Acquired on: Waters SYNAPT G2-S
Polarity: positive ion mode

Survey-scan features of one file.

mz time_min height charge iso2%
274.897 9.48 1.2e2 - -
292.889 9.48 1.1e2 - -
179.131 9.48 1.0e2 - -
204.946 9.50 1.9e2 - -
226.894 9.50 1.6e2 - -
200.980 9.50 1.4e2 - -
238.893 9.50 1.0e2 - -
136.021 9.52 1.3e2 - -
300.298 9.54 1.4e2 - -
129.069 9.54 1.3e2 - -
201.046 9.54 1.3e2 - -
271.244 9.54 9.2e1 - -
176.999 9.55 1.6e2 - -
136.990 9.55 1.6e2 - -
114.948 9.55 1.5e2 - -
175.148 9.55 1.1e2 - -
144.959 9.55 1.1e2 - -
203.107 9.55 1.0e2 - -
169.924 9.58 1.6e2 - -
130.159 9.58 1.5e2 - -
242.891 9.58 1.5e2 - -
195.914 9.58 1.4e2 - -
187.908 9.58 9.2e1 - -
194.954 9.60 1.8e2 - -
166.959 9.60 1.6e2 - -
188.129 9.61 2.2e2 - -
372.101 9.61 1.9e2 - -
253.144 9.61 1.3e2 - -
293.225 9.61 9.4e1 - -
134.060 9.63 1.8e2 - -
221.154 9.63 1.3e2 - -
225.060 9.63 1.3e2 - -
273.257 9.63 1.2e2 - -
185.132 9.63 1.2e2 - -
123.117 9.63 1.0e2 - -
257.877 9.65 2.1e2 - -
190.987 9.65 1.2e2 - -
164.128 9.65 1.2e2 - -
120.958 9.65 1.0e2 - -
299.273 9.65 9.1e1 - -
